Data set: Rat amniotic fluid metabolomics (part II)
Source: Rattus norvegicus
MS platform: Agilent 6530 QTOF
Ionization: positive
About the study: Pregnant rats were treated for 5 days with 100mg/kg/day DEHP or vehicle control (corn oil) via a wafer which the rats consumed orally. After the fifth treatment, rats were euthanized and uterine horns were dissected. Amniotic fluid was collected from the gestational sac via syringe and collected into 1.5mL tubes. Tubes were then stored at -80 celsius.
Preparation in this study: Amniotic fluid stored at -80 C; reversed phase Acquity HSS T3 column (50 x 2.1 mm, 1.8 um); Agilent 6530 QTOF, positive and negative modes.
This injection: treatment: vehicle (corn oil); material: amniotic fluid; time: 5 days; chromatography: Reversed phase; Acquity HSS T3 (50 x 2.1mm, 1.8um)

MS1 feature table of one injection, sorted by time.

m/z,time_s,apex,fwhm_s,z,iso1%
328.319,1327,2.1e3,6,-,-
649.449,1328,8.5e3,5,1,43
417.781,1328,4.0e3,3,-,-
297.152,1328,3.4e3,2,-,-
399.232,1328,2.9e3,5,-,-
515.317,1328,2.9e3,2,-,-
586.309,1328,2.7e3,4,1,46
396.218,1328,2.7e3,5,-,-
269.644,1328,1.9e3,2,-,-
467.243,1328,9.5e3,3,1,30
333.248,1328,6.6e3,3,-,-
369.244,1328,5.2e3,5,-,-
309.624,1328,4.6e3,3,-,-
391.222,1328,3.9e3,2,-,-
693.477,1328,3.3e3,5,1,48
295.210,1328,2.9e3,6,-,-
276.634,1328,2.7e3,3,-,-
445.264,1328,2.0e3,4,-,-
171.103,1328,1.8e3,4,-,-
350.302,1329,6.2e3,7,-,-
454.293,1329,5.1e3,4,-,-
246.624,1329,4.9e3,3,-,-
368.256,1329,1.9e3,16,-,-
319.229,1329,3.9e3,4,-,-
374.304,1329,2.6e3,3,-,-
383.253,1329,2.3e3,5,-,-
405.251,1329,2.3e3,6,-,-
343.218,1329,2.0e3,8,-,-
441.204,1330,4.6e3,6,2,39
294.177,1330,3.6e3,3,-,-
253.147,1330,2.4e3,4,-,-
482.324,1330,2.2e3,3,-,-
307.244,1330,8.3e3,3,-,-
322.241,1330,4.2e3,12,-,-
185.109,1330,3.4e3,13,-,-
300.232,1330,2.4e3,6,-,-
386.396,1330,2.4e3,2,-,-
146.958,1330,2.2e3,9,-,-
203.053,1330,2.2e3,8,-,-
292.654,1330,2.1e3,5,-,-
161.108,1331,2.1e3,15,-,-
460.306,1331,2.1e3,6,-,-
308.239,1331,2.1e3,5,-,-
546.372,1331,2.0e3,4,-,-
504.322,1331,2.0e3,6,2,69
337.259,1331,8.1e3,4,-,-
97.970,1331,5.0e3,196,-,-
293.215,1331,3.2e3,4,-,-
605.413,1331,2.1e3,5,-,-
112.988,1331,2.0e3,52,-,-
613.328,1331,1.9e3,5,-,-
127.985,1332,6.1e3,505,-,-
331.226,1332,6.0e3,5,-,-
144.980,1332,4.9e3,73,-,-
214.917,1332,4.7e3,8,-,-
351.263,1332,3.5e3,4,-,-
143.025,1332,2.8e3,6,-,-
315.206,1332,1.9e3,5,-,-
133.973,1332,1.8e3,17,-,-
597.271,1332,3.2e3,7,-,-
349.234,1332,2.2e3,6,-,-
427.258,1332,2.0e3,5,-,-
315.200,1332,1.9e3,4,-,-
227.143,1332,1.8e3,7,-,-
639.407,1333,9.6e3,4,1,40
353.261,1333,2.7e3,3,-,-
382.257,1333,2.2e3,11,-,-
343.208,1333,2.1e3,6,-,-
683.432,1333,7.9e3,4,1,44
381.241,1333,7.6e3,4,-,-
211.933,1333,2.4e3,54,-,-
303.229,1333,2.4e3,8,-,-
397.243,1334,3.2e3,2,-,-
727.459,1334,6.3e3,4,1,41
771.483,1334,4.4e3,4,1,74
419.256,1334,3.6e3,5,2,48
325.218,1334,3.1e3,3,-,-
296.147,1335,6.8e3,3,-,-
570.346,1335,5.1e3,4,1,36
416.772,1335,3.4e3,4,-,-
815.507,1335,3.2e3,4,1,51
298.147,1335,9.6e3,4,2,32
991.670,1335,8.5e3,2,1,59
269.645,1335,7.7e3,4,-,-
598.267,1335,7.0e3,3,1,36
570.266,1335,6.0e3,4,-,-
557.290,1335,6.0e3,3,2,60
433.783,1335,5.9e3,4,-,-
521.636,1335,5.9e3,2,3,68
296.632,1335,5.4e3,4,-,-
765.984,1335,5.3e3,3,2,92
275.134,1335,4.2e3,4,-,-
521.330,1335,4.2e3,3,-,-
591.262,1335,3.6e3,3,-,-
543.281,1335,3.4e3,2,-,-
318.609,1335,3.2e3,4,-,-
368.426,1335,3.2e3,9,-,-
280.172,1335,3.1e3,4,-,-
418.272,1335,2.9e3,4,2,50
590.243,1335,2.8e3,2,-,-
523.799,1335,2.8e3,2,-,-
796.972,1335,2.6e3,3,2,106
317.611,1335,2.5e3,4,-,-
596.267,1335,2.3e3,3,-,-
534.789,1335,2.2e3,3,-,-
572.262,1335,1.9e3,4,-,-
434.780,1335,1.9e3,5,-,-
561.277,1335,1.8e3,2,-,-
528.315,1336,9.9e3,4,1,38
476.274,1336,7.6e3,3,1,33
417.776,1336,4.5e3,4,-,-
441.281,1336,4.5e3,4,-,-
440.791,1336,4.2e3,4,-,-
403.763,1336,2.7e3,3,-,-
441.775,1336,2.3e3,4,-,-
601.259,1336,2.0e3,3,-,-
542.301,1336,1.9e3,3,-,-
555.356,1336,1.9e3,10,2,77
672.255,1336,1.9e3,3,-,-
528.824,1336,4.2e3,2,-,-
485.284,1336,2.7e3,3,-,-
551.333,1336,2.2e3,3,-,-
299.142,1336,1.9e3,4,-,-
275.257,1336,1.9e3,2,-,-
417.270,1336,1.9e3,6,-,-
568.338,1337,9.5e3,3,1,44
406.330,1337,6.9e3,3,1,32
281.162,1337,5.7e3,3,-,-
277.213,1337,5.5e3,3,-,-
540.824,1337,1.8e3,3,-,-
480.309,1337,6.4e3,3,-,-
299.258,1338,7.0e3,4,-,-
384.200,1338,3.2e3,3,-,-
533.355,1338,2.1e3,6,-,-
271.637,1338,2.0e3,4,-,-
346.274,1338,1.9e3,2,-,-
300.255,1338,1.9e3,4,-,-
347.255,1338,1.8e3,4,-,-
337.261,1338,9.8e3,3,-,-
307.249,1338,5.3e3,3,-,-
365.266,1338,4.1e3,5,-,-
319.237,1338,3.2e3,5,-,-
369.254,1338,2.4e3,5,-,-
366.267,1338,1.8e3,3,-,-
203.050,1338,1.8e3,6,-,-
194.119,1338,1.8e3,4,-,-
505.303,1339,8.7e3,3,-,-
214.918,1339,4.7e3,10,-,-
336.253,1339,3.1e3,4,-,-
511.335,1339,2.3e3,8,2,60
369.248,1339,2.3e3,5,-,-
140.067,1339,2.0e3,9,-,-
411.286,1339,5.4e3,3,-,-
392.297,1339,2.8e3,3,-,-
92.474,1339,2.2e3,18,-,-
393.299,1339,2.1e3,2,-,-
500.345,1339,2.1e3,5,-,-
227.143,1339,1.9e3,4,-,-
412.283,1339,1.9e3,3,-,-
313.178,1340,6.7e3,3,-,-
304.655,1340,5.7e3,3,-,-
394.275,1340,5.1e3,3,-,-
570.354,1340,4.7e3,3,-,-
339.248,1340,3.9e3,2,-,-
207.135,1340,2.9e3,5,2,34
592.341,1340,2.6e3,5,1,47
112.987,1340,1.9e3,8,-,-
399.390,1340,1.9e3,4,-,-
310.242,1340,4.4e3,2,-,-
529.313,1340,3.3e3,5,-,-
408.336,1340,2.9e3,5,1,44
259.204,1340,2.3e3,5,-,-
550.295,1340,2.0e3,2,-,-
363.298,1340,1.8e3,3,-,-
283.633,1341,6.2e3,3,-,-
139.982,1341,3.7e3,35,-,-
491.294,1341,2.3e3,3,-,-
267.262,1341,2.1e3,3,-,-
329.247,1341,3.7e3,3,-,-
390.280,1341,2.7e3,5,-,-
216.150,1341,2.6e3,3,-,-
195.636,1341,2.6e3,4,-,-
409.262,1341,2.2e3,4,-,-
535.317,1341,2.1e3,5,-,-
151.094,1341,1.9e3,4,-,-
397.375,1342,2.9e3,4,-,-
291.228,1342,2.8e3,19,-,-
725.615,1342,2.4e3,3,-,-
322.632,1342,7.0e3,4,-,-
530.324,1342,5.2e3,3,-,-
185.107,1342,4.2e3,8,-,-
282.653,1342,3.3e3,3,-,-
455.308,1342,2.9e3,5,-,-
507.240,1342,1.9e3,4,-,-
609.345,1342,1.9e3,17,-,-
104.107,1343,9.1e3,3,-,-
333.242,1343,8.0e3,12,-,-
290.641,1343,6.5e3,4,-,-
288.641,1343,6.1e3,3,-,-
562.390,1343,4.6e3,3,-,-
602.296,1343,4.3e3,3,-,-
446.789,1343,4.1e3,5,2,72
552.314,1343,4.0e3,3,-,-
560.312,1343,3.7e3,3,-,-
366.293,1343,3.4e3,2,-,-
453.799,1343,3.2e3,4,-,-
553.324,1343,3.2e3,3,2,56
421.275,1343,3.1e3,5,1,44
373.870,1343,2.5e3,2,-,-
317.618,1343,2.4e3,3,-,-
285.145,1343,2.2e3,3,-,-
288.141,1343,1.9e3,3,-,-
502.291,1343,7.1e3,3,1,35
520.310,1343,5.7e3,3,1,37
612.329,1343,5.1e3,4,-,-
377.272,1343,3.7e3,3,-,-
309.631,1343,3.6e3,4,-,-
596.281,1343,2.7e3,3,-,-
368.264,1343,2.5e3,4,-,-
365.253,1343,2.2e3,3,-,-
649.448,1344,6.7e3,3,-,-
693.476,1344,4.2e3,3,-,-
737.502,1344,3.6e3,2,-,-
380.256,1344,3.1e3,6,-,-
159.610,1344,2.7e3,8,-,-
399.277,1344,2.6e3,3,-,-
417.270,1344,2.4e3,3,-,-
280.263,1345,9.3e3,8,-,-
303.245,1345,6.9e3,7,-,-
277.214,1345,5.8e3,4,-,-
339.247,1345,4.5e3,4,-,-
468.300,1345,2.6e3,3,-,-
467.304,1345,2.4e3,10,-,-
100.961,1345,2.0e3,25,-,-
781.526,1345,1.8e3,3,-,-
609.357,1345,1.8e3,7,-,-
317.661,1345,2.6e3,3,-,-
156.099,1345,2.5e3,4,-,-
596.367,1345,2.4e3,5,-,-
657.423,1345,1.8e3,5,-,-
176.612,1346,5.6e3,4,2,35
518.333,1346,4.0e3,3,-,-
329.243,1346,3.4e3,6,-,-
319.228,1346,3.3e3,5,1,29
429.306,1346,3.2e3,7,-,-
354.203,1346,2.6e3,4,-,-
413.736,1346,1.9e3,4,-,-
304.253,1346,1.9e3,11,-,-
324.162,1346,9.5e3,3,-,-
273.181,1346,7.0e3,2,-,-
328.161,1346,6.7e3,4,-,-
324.239,1346,5.1e3,2,-,-
517.359,1346,4.1e3,3,-,-
539.393,1346,3.9e3,2,-,-
287.676,1346,3.5e3,3,-,-
407.255,1346,3.2e3,3,-,-
397.122,1346,3.0e3,4,-,-
502.325,1346,2.4e3,3,-,-
299.252,1346,2.3e3,7,-,-
409.254,1346,2.0e3,4,-,-
376.311,1346,1.9e3,3,-,-
343.228,1346,1.8e3,4,-,-
469.312,1347,8.4e3,3,1,34
175.114,1347,6.8e3,4,-,-
299.189,1347,5.5e3,4,-,-
335.150,1347,3.6e3,4,-,-
383.258,1347,3.1e3,11,-,-
369.343,1347,2.9e3,4,-,-
385.252,1347,2.6e3,5,-,-
382.263,1347,2.3e3,5,-,-
292.215,1347,2.1e3,3,-,-
305.663,1347,8.7e3,4,2,46
572.370,1347,6.9e3,3,1,39
426.269,1347,4.4e3,3,-,-
595.364,1347,3.6e3,3,-,-
415.282,1347,3.5e3,13,-,-
460.283,1347,3.4e3,2,1,48
375.299,1347,3.1e3,4,-,-
183.576,1347,2.6e3,4,-,-
382.268,1347,2.6e3,9,-,-
336.251,1347,2.2e3,5,-,-
284.640,1348,7.9e3,3,2,56
209.119,1348,7.0e3,3,-,-
594.353,1348,6.8e3,3,-,-
532.341,1348,3.4e3,4,-,-
239.136,1348,3.3e3,2,-,-
319.232,1348,2.9e3,4,-,-
573.370,1348,2.6e3,4,-,-
338.261,1348,2.3e3,4,-,-
196.577,1348,2.1e3,4,-,-
197.119,1348,8.9e3,3,-,-
306.249,1348,6.7e3,18,-,-
510.356,1348,3.9e3,3,-,-
305.019,1348,2.0e3,16,-,-
274.656,1349,5.0e3,3,-,-
168.122,1349,4.9e3,3,-,-
340.218,1349,2.9e3,6,-,-
330.242,1349,2.0e3,3,-,-
408.247,1349,1.8e3,4,-,-
341.184,1349,8.0e3,3,-,-
303.235,1349,6.9e3,3,-,-
399.299,1349,3.9e3,4,-,-
512.302,1349,3.1e3,4,-,-
171.096,1349,2.9e3,4,-,-
304.249,1349,2.3e3,3,-,-
147.608,1349,2.3e3,4,-,-
455.309,1349,2.2e3,5,-,-
169.994,1349,2.0e3,13,-,-
494.567,1349,2.0e3,3,-,-
679.419,1350,5.1e3,3,-,-
381.245,1350,2.5e3,3,-,-
636.423,1350,1.9e3,5,-,-
317.181,1350,8.4e3,4,-,-
504.342,1350,5.2e3,4,1,38
292.259,1350,3.6e3,2,-,-
159.093,1350,3.5e3,4,-,-
181.622,1350,3.4e3,7,-,-
443.333,1350,3.2e3,2,-,-
412.296,1350,2.8e3,2,-,-
203.053,1350,2.6e3,14,-,-
161.110,1350,2.4e3,14,-,-
353.699,1350,2.3e3,5,-,-
591.389,1350,2.2e3,8,-,-
335.154,1351,3.8e3,7,-,-
349.265,1351,3.1e3,4,-,-
531.376,1351,2.1e3,3,-,-
570.360,1351,2.0e3,3,-,-
239.634,1351,1.9e3,3,-,-
185.111,1351,5.2e3,22,-,-
97.971,1351,3.7e3,14,-,-
355.410,1351,3.4e3,3,-,-
548.369,1351,2.9e3,6,-,-
371.244,1351,2.8e3,7,-,-
569.367,1351,2.3e3,6,-,-
140.066,1351,2.0e3,12,-,-
440.308,1351,2.0e3,5,-,-
433.258,1351,1.8e3,4,-,-
469.302,1352,3.7e3,5,-,-
538.516,1352,2.6e3,3,-,-
234.153,1352,2.0e3,21,-,-
117.955,1352,2.0e3,11,-,-
575.396,1352,2.1e3,5,-,-
214.983,1352,1.8e3,7,-,-
155.126,1352,1.8e3,8,-,-
464.314,1353,8.8e3,4,-,-
453.268,1353,8.0e3,3,1,30
413.268,1353,4.2e3,5,-,-
486.302,1353,2.4e3,4,-,-
441.304,1353,2.2e3,4,-,-
100.962,1353,2.1e3,12,-,-
92.474,1353,1.8e3,12,-,-
348.288,1353,5.1e3,3,-,-
427.383,1353,2.7e3,2,-,-
359.254,1353,2.5e3,5,-,-
546.355,1354,9.0e3,3,-,-
311.155,1354,5.6e3,3,-,-
610.578,1354,5.2e3,4,1,45
547.366,1354,4.8e3,5,-,-
167.606,1354,3.2e3,2,-,-
333.252,1354,3.0e3,3,-,-
313.271,1354,2.9e3,5,-,-
350.182,1354,2.9e3,3,-,-
483.344,1354,2.5e3,5,-,-
211.932,1354,2.5e3,22,-,-
147.104,1354,2.3e3,4,-,-
687.543,1354,2.0e3,5,-,-
624.170,1354,1.9e3,3,-,-
360.710,1354,8.9e3,5,2,46
650.438,1354,7.6e3,5,1,45
186.118,1354,5.2e3,23,-,-
671.572,1354,5.1e3,16,-,-
704.448,1354,4.6e3,4,1,50
672.421,1354,3.8e3,4,1,50
427.281,1354,3.4e3,7,-,-
57.070,1354,2.6e3,13,-,-
344.699,1354,2.5e3,5,-,-
393.278,1354,2.0e3,6,-,-
636.592,1355,3.7e3,4,1,51
593.363,1355,2.5e3,3,-,-
549.338,1355,2.4e3,4,-,-
642.423,1355,1.9e3,5,2,63
318.221,1355,1.8e3,5,-,-
663.464,1355,8.9e3,3,-,-
323.240,1355,5.8e3,2,-,-
522.598,1355,5.7e3,3,1,44
357.240,1355,5.4e3,8,-,-
274.173,1355,3.8e3,3,-,-
637.381,1355,1.8e3,3,-,-
707.488,1356,7.3e3,3,1,42
508.374,1356,6.7e3,3,-,-
273.666,1356,6.4e3,4,-,-
431.278,1356,5.2e3,6,-,-
340.199,1356,4.5e3,4,-,-
255.217,1356,4.4e3,4,-,-
751.514,1356,4.3e3,3,1,49
530.355,1356,4.0e3,3,-,-
409.270,1356,3.8e3,6,-,-
387.253,1356,3.4e3,2,2,47
475.306,1356,2.9e3,5,-,-
501.349,1356,2.7e3,3,-,-
